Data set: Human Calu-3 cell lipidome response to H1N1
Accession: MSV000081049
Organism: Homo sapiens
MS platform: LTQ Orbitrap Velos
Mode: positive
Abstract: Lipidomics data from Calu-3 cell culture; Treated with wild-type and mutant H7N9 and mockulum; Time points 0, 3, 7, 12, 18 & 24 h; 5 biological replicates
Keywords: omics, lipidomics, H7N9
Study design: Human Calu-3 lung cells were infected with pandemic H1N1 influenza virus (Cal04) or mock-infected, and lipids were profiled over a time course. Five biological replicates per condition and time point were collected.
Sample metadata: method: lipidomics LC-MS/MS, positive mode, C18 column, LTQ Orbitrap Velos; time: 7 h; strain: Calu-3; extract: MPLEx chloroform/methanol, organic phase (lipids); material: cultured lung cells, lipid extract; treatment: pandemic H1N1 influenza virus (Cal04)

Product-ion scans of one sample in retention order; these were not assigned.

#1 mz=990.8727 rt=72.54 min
mz = [390.0304,398.9886,602.5188,620.9542,623.4954,624.4929,625.5093,638.9633,685.6031,686.6113,687.6113,707.5924,708.5858,710.6133]
I = [37,100,19,23,19,46,19,43,20,24,23,25,35,21]

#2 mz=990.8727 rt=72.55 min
mz = [623.5588,624.6244,625.5867,651.6108,652.5833,679.5441,681.6333,683.6299,707.6075,708.6578,709.6071,710.6591,973.2001,974.0585]
I = [63,39,28,11,12,24,16,11,100,77,71,43,11,12]

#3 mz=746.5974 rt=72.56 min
mz = [184.0073,184.9200,547.3435,605.5750,728.7847,729.6866]
I = [100,2,3,17,5,3]

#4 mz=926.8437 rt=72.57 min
mz = [95.0843,97.0999,109.0999,121.0991,133.0995,184.0707,185.0745,203.1770,306.0045,315.2613,316.2675,605.5452,627.5225,629.5394]
I = [16,7,9,11,6,100,10,11,8,6,7,6,9,7]

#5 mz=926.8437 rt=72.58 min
mz = [565.6346,592.8036,593.6093,594.7341,616.6453,641.6072,642.7714,643.7924,644.5874,656.7086,657.7208,669.8918,868.8828,908.7769]
I = [25,35,58,65,32,25,55,77,79,50,24,34,32,100]

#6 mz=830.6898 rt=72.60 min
mz = [184.0504,369.3405,455.4046,573.6964,578.2554,601.6246,610.5668,618.2947,700.7454,720.4313,730.8003,795.9818,797.8279,812.8594]
I = [100,12,8,13,8,16,12,18,18,10,10,19,22,11]

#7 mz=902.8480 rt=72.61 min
mz = [95.0844,97.1003,109.0997,121.0999,135.1148,149.1303,184.0708,265.2486,575.4931,577.5121,601.5144,603.5251,605.5422,629.5472]
I = [17,6,9,7,9,6,47,17,5,8,7,100,9,6]

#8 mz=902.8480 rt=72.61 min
mz = [470.4870,529.5412,577.6692,603.4951,619.7512,629.7700,660.6032,731.7960,788.9751,841.3473,843.6969,867.0720,868.0424,884.9470]
I = [14,13,12,14,13,20,12,22,12,19,100,14,19,20]

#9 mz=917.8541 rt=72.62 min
mz = [565.7949,566.5973,567.6438,568.7124,590.6062,604.6962,615.7829,616.7297,617.7064,618.6511,643.6733,899.9547,900.9008,917.8612]
I = [3,4,4,3,3,3,3,3,3,7,4,12,63,100]

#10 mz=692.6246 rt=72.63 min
mz = [184.0189,185.1046,369.3463,455.3026,505.5553,577.4852,633.4014,649.4075,651.4366,656.5271,667.7750,674.6755,675.7502,676.6736]
I = [25,2,100,4,8,3,4,3,2,3,3,17,63,5]

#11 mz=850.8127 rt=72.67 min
mz = [460.4647,538.8287,549.5978,551.3792,566.8553,577.6710,709.7446,730.4762,776.1904,791.7413,810.0090,832.7307,833.4451,834.0658]
I = [6,8,24,56,10,100,16,9,9,38,6,16,16,7]

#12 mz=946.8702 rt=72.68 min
mz = [95.0844,97.1000,109.0998,123.1152,563.4949,577.5101,591.5245,605.5415,619.5571,633.5734,645.5725,647.5881,661.6043,673.6031]
I = [46,26,36,23,46,40,37,23,30,34,30,100,29,79]

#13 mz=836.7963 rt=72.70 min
mz = [313.1213,314.3473,552.2910,622.6422,638.7899,639.5549,663.3381,671.1354,724.6517,780.4913,810.8438,818.7179,819.6187,828.7335]
I = [46,100,69,34,41,97,58,29,37,33,38,96,49,43]

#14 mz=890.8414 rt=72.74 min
mz = [353.2249,589.5594,591.6324,603.6106,604.5038,605.6693,617.6577,639.0156,832.6960,844.5797,847.9860,849.1464,872.7629,874.0156]
I = [12,20,70,42,21,44,64,14,30,16,13,23,26,100]

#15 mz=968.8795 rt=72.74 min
mz = [113.9796,117.1381,184.0707,224.8610,315.2643,344.8944,476.2242,538.2565,669.7399,706.3214,760.4694,787.6916,839.7518]
I = [12,12,100,14,16,12,13,14,13,11,13,16,14]

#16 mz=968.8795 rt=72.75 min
mz = [599.8182,619.7708,621.0961,641.6158,667.6866,682.0142,684.9413,686.7272,704.8878,711.7382,713.7998,950.2928,951.0940,952.0371]
I = [8,6,8,14,9,5,5,6,6,9,6,35,28,100]

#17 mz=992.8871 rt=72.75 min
mz = [314.8978,315.8983,316.8993,398.9898,399.9915,400.9915,538.8583,598.9241,622.9590,623.9573,640.9676,641.9686,816.9850,817.9821]
I = [20,22,31,74,61,100,8,7,43,20,94,21,14,6]

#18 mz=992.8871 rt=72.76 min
mz = [611.5612,623.6670,645.6880,647.6882,671.7307,673.6399,693.7342,706.8152,711.7271,735.9048,932.6760,934.6956,975.1602,975.9313]
I = [7,8,19,4,5,5,7,4,9,5,5,8,20,100]

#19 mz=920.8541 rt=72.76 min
mz = [95.0843,97.1000,109.0998,184.0706,591.5254,605.5425,607.5566,619.5569,621.5732,633.5729,635.5887,647.5880,649.6039,661.6040]
I = [48,29,35,59,40,32,27,66,64,39,20,100,24,24]

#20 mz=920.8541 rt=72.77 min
mz = [565.6760,587.6086,615.6821,616.8226,635.6091,636.6158,642.5278,663.7601,664.7002,737.4999,862.0049,920.8662]
I = [1,1,1,1,2,2,1,1,1,1,1,100]

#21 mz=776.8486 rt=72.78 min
mz = [183.9898,283.1718,383.2639,403.4675,560.3032,589.6139,616.4987,622.6173,732.6647,744.8232,751.2614,753.7832,758.6307,759.8502]
I = [85,26,36,73,24,45,29,95,70,29,40,26,100,50]

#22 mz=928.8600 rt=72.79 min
mz = [375.3589,464.3575,574.3120,603.3309,616.7094,630.6426,722.4882,760.5585,846.0565,865.2324,868.2115,869.8101,910.8093,911.8545]
I = [18,11,14,15,14,22,12,11,25,21,15,100,53,40]

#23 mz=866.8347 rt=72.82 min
mz = [538.6340,564.5092,565.6044,566.7018,567.6794,578.5753,579.5609,591.6655,592.6605,593.7099,607.7246,807.6769,849.0023,849.8352]
I = [9,15,20,33,34,10,13,34,88,100,12,11,28,93]

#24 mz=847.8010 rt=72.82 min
mz = [95.0842,97.0999,109.0996,111.1155,123.1144,150.0844,184.0706,185.0742,229.2129,257.2436,285.2749,386.4774,643.4985,813.0906]
I = [7,31,6,14,5,3,100,13,6,44,36,4,4,4]

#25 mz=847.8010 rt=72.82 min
mz = [281.2407,523.7026,535.9001,537.5817,563.6683,565.7808,577.8617,579.6335,591.6555,604.4834,623.2773,755.7156,811.2236,814.0879]
I = [3,5,3,20,29,13,3,3,100,3,4,3,4,3]

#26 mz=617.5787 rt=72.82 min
mz = [93.0686,95.0843,97.1000,107.0843,109.0998,111.1154,121.0995,123.1152,125.1307,135.1148,137.1306,149.1303,163.1456,617.5802]
I = [4,26,100,3,19,49,10,8,9,10,4,5,3,11]

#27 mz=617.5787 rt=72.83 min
mz = [149.0437,163.1603,165.1416,191.2038,205.2025,219.2429,233.2000,247.0887,265.2591,289.2808,307.2856,335.2956,363.4059,599.7570]
I = [16,17,10,17,10,14,9,17,9,58,99,100,13,15]

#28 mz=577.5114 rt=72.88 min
mz = [93.0688,95.0844,97.1000,107.0842,109.0999,111.1155,121.0996,123.1153,135.1151,137.1307,149.1305,239.2333,265.2491,577.5103]
I = [12,100,43,10,63,16,34,28,35,12,15,12,19,64]

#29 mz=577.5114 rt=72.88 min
mz = [121.0784,135.0121,137.0689,149.1290,151.1646,163.0723,221.1810,239.1823,247.2756,266.2211,313.2941,321.3148,337.2894,503.7123]
I = [15,14,13,14,22,13,15,100,72,16,33,48,16,51]

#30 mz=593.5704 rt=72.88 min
mz = [95.0844,96.0875,97.0999,98.1032,99.1151,109.0998,111.1155,112.1186,123.1149,135.1151,265.2494,310.3071,432.9473,593.5725]
I = [62,15,100,26,12,32,59,14,17,13,14,17,14,80]

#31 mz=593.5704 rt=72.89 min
mz = [155.1422,183.1738,197.2471,198.0984,254.3004,291.3536,292.2494,308.3451,309.3314,310.2969,311.3593,324.3135,325.3717,337.3204]
I = [24,57,24,28,25,43,26,55,62,100,30,43,35,25]

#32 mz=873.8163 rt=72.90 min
mz = [183.9839,349.3228,563.5227,577.6532,589.5574,591.6108,599.6852,603.6406,605.5988,617.6028,619.6816,631.6608,645.6445,855.8800]
I = [5,5,47,8,17,81,6,14,10,100,13,12,11,8]

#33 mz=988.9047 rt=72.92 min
mz = [95.0843,97.0999,109.0997,111.1153,121.0994,135.1147,265.2487,266.2518,604.5300,605.5310,687.6174,688.6215,689.6253,715.6395]
I = [32,20,23,12,14,12,19,17,41,40,20,84,100,13]

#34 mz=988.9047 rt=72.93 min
mz = [577.5944,578.6122,603.6746,604.5931,605.5750,660.7116,661.6988,687.6834,688.6639,689.6752,714.7366,715.7461,971.0024,972.0371]
I = [10,10,19,52,37,9,13,30,100,91,14,11,31,52]

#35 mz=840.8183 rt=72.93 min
mz = [275.1962,585.4998,738.6396,763.6537,782.5144,804.8257,805.7902,811.8134,819.0004,822.8513,823.8226,824.8933,831.4341,833.1692]
I = [17,18,20,18,79,37,20,27,17,95,100,27,24,20]

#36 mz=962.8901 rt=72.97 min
mz = [95.0843,97.0999,109.0997,123.1154,265.2486,577.5094,578.5143,579.5177,606.5446,661.5989,662.6076,663.6101,688.6216,689.6265]
I = [44,25,36,18,17,30,75,56,16,34,77,100,53,73]

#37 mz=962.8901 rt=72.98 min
mz = [577.5966,578.5938,579.5613,605.5729,606.6967,634.6500,635.6482,660.6719,661.6618,662.6841,663.6831,688.6730,689.6805,945.8969]
I = [38,75,62,13,16,15,13,15,47,81,100,54,85,71]

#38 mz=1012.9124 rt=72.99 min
mz = [95.0844,97.1000,109.0998,121.0996,123.1152,135.1150,265.2489,601.5108,603.5258,629.5412,685.6025,687.6177,713.6345,715.6502]
I = [34,17,24,19,16,18,25,31,43,24,19,13,100,37]

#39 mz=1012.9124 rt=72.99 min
mz = [601.5745,603.6139,629.6228,631.6237,657.6474,685.6570,687.6868,690.7640,691.7338,711.7716,713.6921,715.7139,977.9189,995.9370]
I = [27,34,19,10,3,20,12,5,4,3,100,22,7,76]

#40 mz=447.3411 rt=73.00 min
mz = [141.1256,149.0582,287.7510,289.1823,307.1790,429.4495,438.4850]
I = [63,6,4,100,34,13,3]

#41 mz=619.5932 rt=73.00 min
mz = [95.0843,97.0999,98.1035,99.1152,109.0995,111.1153,121.0997,123.1153,125.1308,135.1149,137.1313,149.1310,265.2483,619.5987]
I = [42,100,5,7,20,56,14,20,14,13,6,8,9,52]

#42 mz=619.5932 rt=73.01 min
mz = [155.2026,169.2144,181.1929,183.2174,253.2464,281.1998,293.3673,319.2847,337.3480,345.2835,363.4479,365.3989,391.4402,601.6483]
I = [15,17,12,25,33,48,10,18,11,35,100,14,31,24]

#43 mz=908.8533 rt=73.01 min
mz = [95.0843,97.1000,109.0997,111.1150,123.1153,124.9982,137.1304,184.0705,185.0744,267.2651,607.5563,635.5854]
I = [16,6,11,3,6,6,3,100,3,2,16,3]

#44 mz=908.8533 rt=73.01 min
mz = [287.2954,436.7495,599.7861,607.4315,613.7252,625.6152,653.7051,669.0593,781.6887,817.0247,872.2521,879.0918,891.0677,891.8099]
I = [26,23,31,100,34,25,37,39,25,34,26,41,93,38]

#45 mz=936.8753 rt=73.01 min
mz = [95.0844,97.1001,109.0999,123.1154,184.0709,552.4993,578.5147,579.5181,634.5750,635.5820,636.5918,637.5954,662.6082,663.6110]
I = [41,26,34,23,26,25,35,32,27,46,44,52,68,100]

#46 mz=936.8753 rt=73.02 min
mz = [550.6147,551.5541,552.6165,579.5839,606.6095,608.7050,634.6624,635.8774,636.7513,637.8431,662.7076,663.7298,691.7581,919.9271]
I = [32,38,58,55,32,41,68,99,77,33,100,81,36,62]

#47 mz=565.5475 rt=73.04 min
mz = [113.1492,127.1189,141.0950,155.1671,169.1801,183.1891,197.0831,239.2504,253.2827,281.2598,297.3314,309.2964,547.4787,548.4681]
I = [11,19,13,17,26,22,22,17,43,33,36,100,25,26]

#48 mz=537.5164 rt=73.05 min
mz = [95.0843,109.0998,123.1152,149.0429,239.2340,281.0477,281.2927,282.0471,282.2751,299.0569,299.3018,300.0581,416.0342,537.5216]
I = [35,31,18,33,19,35,32,33,100,37,40,45,37,78]

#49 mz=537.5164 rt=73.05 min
mz = [98.9004,123.0284,127.0547,155.1690,183.1350,225.1958,237.2155,239.2196,257.3088,263.2524,281.3259,297.2802,309.1843,519.3682]
I = [8,18,8,20,19,38,9,17,17,42,100,33,12,27]

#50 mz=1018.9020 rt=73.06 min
mz = [95.0847,97.0999,106.9534,109.0999,166.1678,262.0540,390.0321,487.5788,615.6184,623.4826,624.4888,714.6196,822.9713,908.1228]
I = [51,73,48,58,52,49,100,50,43,49,50,69,46,46]

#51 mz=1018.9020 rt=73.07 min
mz = [623.5854,624.6589,625.6110,651.6367,652.7233,673.7756,709.7650,734.7412,735.7754,736.6804,737.7084,738.7389,1000.5930,1001.7858]
I = [52,27,22,35,22,48,24,24,100,45,73,27,33,57]

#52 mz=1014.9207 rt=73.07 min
mz = [95.0843,109.0998,121.0996,123.1152,135.1149,602.5143,603.5187,604.5298,630.5449,713.6295,714.6379,715.6417,716.6527,717.6561]
I = [62,41,32,28,24,56,45,27,25,26,83,100,49,62]

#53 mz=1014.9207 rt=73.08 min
mz = [602.5932,603.5643,604.7236,630.7137,686.7104,687.7676,713.7206,714.6683,715.7024,716.7950,717.8070,980.0485,996.9717,997.9420]
I = [24,24,12,15,13,13,25,55,54,26,17,14,71,100]

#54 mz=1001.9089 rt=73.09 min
mz = [592.7192,604.9572,668.7104,671.6451,673.7355,702.1327,702.8837,735.7917,777.8750,957.0629,983.2822,983.9807,985.1113,1001.8999]
I = [3,5,4,4,7,4,4,4,3,3,7,19,6,100]

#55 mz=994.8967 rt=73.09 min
mz = [184.0718,314.8767,316.8990,358.9421,399.9924,400.9912,482.7024,623.9584,624.9594,641.9653,642.9700,684.9028,818.9844,908.8970]
I = [7,5,32,5,12,100,4,8,27,8,50,4,13,6]

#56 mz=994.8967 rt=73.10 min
mz = [625.6733,626.6426,627.7279,645.8104,647.8168,648.8535,649.8231,709.7007,711.7847,713.7886,737.7675,976.1173,976.9634,977.9764]
I = [14,11,15,13,15,26,19,12,37,21,11,13,27,100]

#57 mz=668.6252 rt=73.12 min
mz = [291.8579,311.2318,369.2961,416.0295,440.2886,464.3444,592.3668,605.8573,608.4095,611.0593,623.7864,632.5687,650.7269,651.4128]
I = [4,4,100,2,3,4,2,5,5,3,2,4,24,11]

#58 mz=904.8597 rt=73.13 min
mz = [107.8566,111.1149,152.9944,153.0648,184.0703,185.0742,340.2212,587.3958,594.7420,604.5399,605.5380,606.5450,848.4295,889.1592]
I = [6,6,6,5,100,7,6,5,5,7,10,29,5,5]

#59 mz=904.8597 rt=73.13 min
mz = [416.2705,511.6046,577.5586,578.5194,603.5746,604.5974,605.5005,606.5153,631.5585,632.7961,846.6932,879.3784,888.0381,888.9456]
I = [17,19,26,20,60,46,36,44,21,23,100,35,25,66]

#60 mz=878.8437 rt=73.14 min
mz = [184.0381,577.5626,579.6497,580.5597,606.6686,625.6428,626.7748,675.4186,819.6382,820.6791,849.1843,861.3943,862.0515,862.9772]
I = [16,12,31,26,20,17,8,10,13,100,11,15,13,21]

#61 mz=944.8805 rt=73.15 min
mz = [353.4275,603.6443,613.7671,631.7047,633.6273,662.7209,684.7013,687.6243,688.6525,902.9827,916.7479,926.0454,926.9556,927.9353]
I = [37,55,49,39,100,80,49,47,83,46,37,66,89,48]

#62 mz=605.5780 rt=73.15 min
mz = [93.0688,95.0844,97.1000,107.0843,109.0998,111.1154,121.0995,123.1152,125.1307,135.1149,137.1302,149.1304,265.2493,279.1127]
I = [12,91,100,10,69,48,34,35,9,34,12,16,11,10]

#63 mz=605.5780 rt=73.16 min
mz = [177.1695,239.2838,253.2633,265.1830,267.2206,291.3011,293.3279,294.3371,305.3558,321.2309,349.2928,350.1313,363.4162,587.5407]
I = [46,44,37,100,38,58,61,32,39,48,83,30,36,42]

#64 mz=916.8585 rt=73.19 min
mz = [483.4483,518.4436,617.6445,633.6289,646.8881,660.6821,723.6582,786.9850,797.7388,852.6028,856.9265,898.7662,899.6975,900.4868]
I = [17,12,20,24,14,21,18,13,17,15,20,100,65,23]

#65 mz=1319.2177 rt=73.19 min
mz = [605.3909,909.0358,945.8198,951.9255,974.2427,1064.3744,1190.9144,1260.3732,1262.5547,1272.2974,1274.3981,1301.4434,1302.3085,1303.0498]
I = [21,25,27,29,23,30,25,69,20,29,26,55,100,55]

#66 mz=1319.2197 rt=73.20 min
mz = [283.2482,632.1693,720.6799,732.9916,788.4886,1256.5465,1258.3990,1260.2655,1262.7466,1266.5609,1268.1019,1283.0601,1300.2694,1301.2622]
I = [28,37,32,48,41,30,29,54,35,40,57,38,54,100]

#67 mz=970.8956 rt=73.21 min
mz = [95.0844,109.0997,152.1013,184.0713,197.0143,264.0288,312.9000,390.7189,441.3566,466.4496,504.9796,568.5918,668.2729,832.2986]
I = [69,60,20,100,24,22,24,28,23,31,29,26,27,24]

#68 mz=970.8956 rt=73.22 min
mz = [602.3795,621.6793,631.6350,643.6780,659.6608,687.7001,715.7343,760.8081,888.8340,929.1631,938.7358,952.0790,952.8739,954.0156]
I = [18,36,29,39,23,18,24,16,14,15,21,39,100,76]

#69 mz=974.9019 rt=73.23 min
mz = [95.0844,97.1001,109.0999,577.5111,578.5142,591.5251,592.5295,662.6082,675.6183,676.6227,688.6219,690.6381,701.6337,702.6385]
I = [47,28,34,33,44,26,38,25,40,100,21,23,27,67]

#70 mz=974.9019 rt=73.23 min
mz = [563.5726,564.5345,577.6290,578.5471,591.6276,592.5854,662.6454,675.6854,676.6661,688.7675,690.7328,701.7778,702.6741,958.9641]
I = [21,19,24,44,23,52,22,39,100,24,34,30,83,63]

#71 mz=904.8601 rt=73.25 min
mz = [95.0844,97.1004,109.0996,121.0993,124.9987,184.0706,265.2487,331.2734,515.0532,577.5135,603.5276,605.5399,631.5551,871.9030]
I = [8,3,7,3,3,100,6,2,3,10,12,32,11,3]

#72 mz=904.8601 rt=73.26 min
mz = [184.0854,464.4460,577.6748,603.6189,604.5739,605.5571,631.5978,647.6497,764.7977,845.6805,874.9753,886.7070,887.7814,888.3917]
I = [19,15,48,62,26,100,47,11,10,67,14,60,38,10]

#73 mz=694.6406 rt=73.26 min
mz = [126.8530,184.0717,187.1317,401.7861,631.2457,647.8888]
I = [29,100,33,30,39,31]

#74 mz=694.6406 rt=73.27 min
mz = [185.8760,194.9475,297.2182,369.3373,400.4856,551.5762,566.2159,653.4877,661.9038,664.7723,666.6938,668.1268,671.1397,676.7798]
I = [47,33,42,49,42,57,34,46,33,69,34,62,100,86]

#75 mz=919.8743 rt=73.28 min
mz = [312.0881,591.7633,667.5807,668.2723,695.6075,723.6973,737.4625,739.9645,808.0994,859.7185,884.5413,900.9860,902.1545,919.8822]
I = [2,3,4,3,3,2,4,3,2,3,3,4,7,100]

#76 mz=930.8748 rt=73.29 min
mz = [548.4849,577.6222,601.5909,603.6449,605.7307,631.5940,633.6616,846.7081,870.6458,871.6477,911.9869,912.8795,913.8713,921.3816]
I = [15,19,21,72,13,100,17,22,30,61,18,21,59,14]

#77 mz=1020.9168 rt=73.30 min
mz = [369.3650,611.5979,639.6617,663.6887,673.7904,721.6846,735.8549,736.8623,737.7955,761.7917,962.9497,1002.5184,1003.9626,1004.7303]
I = [3,3,4,19,36,6,5,3,8,3,3,5,100,3]

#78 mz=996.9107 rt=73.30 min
mz = [105.8451,109.0998,184.0699,228.9237,235.7690,355.8897,374.3060,395.8692,478.4341,738.2324,745.4921,749.9147,841.7344,965.4960]
I = [47,58,87,59,45,57,47,57,50,59,100,53,69,54]

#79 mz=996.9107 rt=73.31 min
mz = [600.4713,629.1541,648.8066,649.8947,674.8235,675.7753,683.7529,723.7842,936.9169,938.3438,939.2130,978.0690,979.1357,979.9432]
I = [5,6,13,7,10,11,5,6,10,9,6,26,47,100]

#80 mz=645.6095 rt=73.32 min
mz = [95.0845,97.1001,107.0842,109.0999,111.1156,121.0997,123.1154,125.1309,135.1152,137.1307,149.1306,151.1461,265.2482,645.6099]
I = [29,100,4,23,52,10,15,12,10,7,7,4,5,17]

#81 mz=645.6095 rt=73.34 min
mz = [191.1529,247.2872,263.1624,289.3001,317.3769,321.3420,335.3238,345.3446,363.4061,371.4040,373.3876,391.4735,627.6426,628.6859]
I = [15,14,9,12,11,14,16,71,100,11,23,34,23,10]

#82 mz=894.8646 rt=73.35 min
mz = [539.6528,566.6682,593.6693,595.8440,620.8867,621.7570,627.6851,635.7528,649.7216,782.8545,835.7498,836.7422,877.2253,877.9980]
I = [12,15,21,13,27,55,13,20,19,12,32,17,30,100]

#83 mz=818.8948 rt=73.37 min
mz = [184.1889,271.2184,562.6974,606.4922,649.9099,670.7418,695.8888,740.8256,749.6049,759.5447,783.9883,801.0833,804.8456,809.3014]
I = [73,31,53,27,30,90,45,52,26,34,35,100,32,30]

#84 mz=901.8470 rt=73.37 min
mz = [93.0687,95.0844,97.1000,109.0998,111.1154,121.0995,123.1152,135.1148,139.1099,149.1304,163.1460,184.0708,185.0743,257.2438]
I = [16,57,100,53,50,29,27,28,14,23,17,80,15,39]

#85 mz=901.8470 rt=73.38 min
mz = [377.6729,478.3278,549.5723,563.7249,577.5343,591.5737,619.7223,631.6392,645.6646,646.6025,647.7178,659.7634,673.7528,883.9978]
I = [7,5,6,43,13,17,66,9,100,8,19,11,19,13]

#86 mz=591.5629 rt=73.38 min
mz = [95.0844,97.1000,109.0998,111.1155,121.0996,123.1154,133.0844,135.1152,137.1305,149.1308,265.2496,323.2909,430.9473,591.5651]
I = [46,100,35,55,16,20,13,21,13,16,12,12,26,33]

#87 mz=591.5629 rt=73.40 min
mz = [135.1717,150.9535,169.2212,253.2738,281.2252,309.1337,323.3018,335.3604,489.5399,504.4907,514.3498,535.4311,573.5062,574.4410]
I = [20,18,25,46,39,100,64,69,20,21,18,24,68,94]

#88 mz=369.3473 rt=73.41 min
mz = [95.0844,109.0998,135.1150,147.1148,149.1303,161.1303,175.1456,189.1611,215.1763,233.2232,243.2071,257.2228,259.2386,369.3466]
I = [6,8,12,15,5,15,7,5,6,5,6,5,6,100]

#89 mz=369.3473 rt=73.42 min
mz = [135.0530,147.1518,161.0949,175.1160,189.1331,203.1741,215.1146,229.2232,233.2279,243.2287,257.2123,259.2312,273.2438,287.2384]
I = [45,50,69,38,46,62,42,37,80,100,76,71,51,73]

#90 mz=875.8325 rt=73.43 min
mz = [523.6691,537.5320,563.7655,565.6678,579.9155,593.7999,601.4421,605.6512,619.6747,620.7997,633.7189,647.7386,819.0978,873.9917]
I = [5,7,3,10,4,3,3,5,100,3,4,20,3,4]

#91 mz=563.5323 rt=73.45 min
mz = [95.0845,97.1000,107.0843,109.0998,111.1155,121.0996,123.1153,125.1303,135.1155,137.1300,149.1305,247.2372,265.2494,563.5334]
I = [40,100,6,41,53,19,13,11,13,7,12,10,14,27]
